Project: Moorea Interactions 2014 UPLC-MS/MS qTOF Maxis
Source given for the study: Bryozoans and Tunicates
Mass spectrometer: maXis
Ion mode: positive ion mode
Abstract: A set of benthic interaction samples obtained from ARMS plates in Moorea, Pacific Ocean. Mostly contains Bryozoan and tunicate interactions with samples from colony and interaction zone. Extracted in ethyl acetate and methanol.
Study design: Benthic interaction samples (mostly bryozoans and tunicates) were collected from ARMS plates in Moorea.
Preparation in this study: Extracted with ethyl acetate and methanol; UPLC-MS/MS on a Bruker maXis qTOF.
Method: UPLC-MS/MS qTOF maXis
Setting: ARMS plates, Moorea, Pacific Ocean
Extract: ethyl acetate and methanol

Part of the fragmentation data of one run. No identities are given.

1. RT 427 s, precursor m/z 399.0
399.0;83, 358.9;24, 356.8;20, 340.9;100, 336.9;25, 333.6;21, 311.9;21, 252.9;25, 244.8;28, 202.9;25, 190.0;25, 189.5;26, 189.0;26, 183.9;36, 167.9;22, 167.4;25, 145.0;22, 110.0;26

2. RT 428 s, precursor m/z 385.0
385.0;100, 330.8;12, 306.9;13, 303.0;13, 240.1;13, 230.8;13, 229.8;12, 198.4;17, 183.9;12, 180.9;12, 172.0;13, 166.6;13, 163.9;15, 137.0;12, 132.9;15, 121.0;13, 118.8;13, 93.5;17

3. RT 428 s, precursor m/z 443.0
443.0;100, 414.0;35, 358.7;34, 342.9;38, 326.6;45, 322.0;34, 296.9;43, 258.0;33, 245.1;43, 244.9;33, 240.1;42, 188.8;35, 183.4;32, 180.9;35, 147.6;37, 147.4;41, 101.2;43, 58.1;32

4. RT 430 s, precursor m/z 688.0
637.7;31, 621.8;30, 592.2;36, 427.5;30, 402.9;35, 391.9;31, 378.0;83, 375.9;31, 325.0;100, 322.9;30, 322.0;40, 320.9;32, 311.0;96, 281.0;30, 259.0;32, 235.0;29, 183.9;66, 104.0;29

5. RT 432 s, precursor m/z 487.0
487.0;100, 484.9;21, 421.6;23, 418.8;25, 364.9;33, 327.0;24, 308.9;33, 297.5;27, 296.7;30, 295.8;33, 283.1;22, 270.3;25, 248.8;25, 233.4;24, 201.9;22, 150.9;26, 119.7;36, 61.2;22

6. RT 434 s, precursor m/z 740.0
735.8;19, 697.5;20, 599.1;29, 553.8;24, 430.9;19, 383.8;21, 322.9;21, 313.0;20, 279.0;22, 183.9;31, 183.9;100, 158.7;24, 156.0;21, 150.7;25, 145.9;21, 114.4;22, 67.3;19, 54.3;19

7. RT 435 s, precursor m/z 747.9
746.0;10, 603.0;10, 565.1;15, 565.1;17, 564.2;10, 564.1;24, 563.1;62, 561.1;20, 524.5;10, 459.9;12, 265.0;9, 184.9;10, 183.9;100, 167.9;9, 155.7;9, 135.9;9, 134.9;11, 127.0;10

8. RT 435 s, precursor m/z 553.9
553.9;100, 526.9;35, 466.8;32, 465.0;35, 448.9;39, 437.0;33, 432.9;37, 424.3;36, 414.8;31, 403.4;33, 402.9;34, 402.4;31, 302.0;36, 290.0;44, 282.9;34, 278.9;32, 268.9;33, 195.9;32

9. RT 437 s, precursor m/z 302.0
274.7;45, 231.7;58, 220.9;57, 210.0;59, 197.0;49, 188.0;62, 187.0;48, 183.0;46, 160.0;48, 158.0;54, 145.0;48, 138.4;56, 134.0;46, 120.9;44, 119.0;47, 96.1;53, 91.0;100, 89.3;59

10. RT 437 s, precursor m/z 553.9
553.9;100, 550.8;33, 533.8;32, 529.9;36, 507.1;43, 483.8;34, 439.5;54, 427.0;34, 421.7;38, 403.4;36, 402.9;67, 391.0;35, 387.7;35, 350.9;35, 328.8;31, 307.9;37, 288.7;32, 250.9;33

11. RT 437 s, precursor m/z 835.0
835.0;15, 716.9;12, 664.1;11, 652.1;13, 526.9;12, 378.0;11, 335.0;11, 282.0;13, 215.6;11, 208.9;13, 203.9;38, 185.9;18, 184.9;12, 183.9;100, 111.9;16, 104.0;11, 54.2;14, 51.7;15

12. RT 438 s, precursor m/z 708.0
708.0;42, 705.9;11, 635.3;10, 530.9;10, 504.9;11, 456.2;11, 380.9;11, 343.9;13, 328.9;11, 316.9;10, 277.0;11, 184.9;14, 183.9;100, 177.0;12, 162.1;11, 129.1;11, 98.0;11, 47.9;10
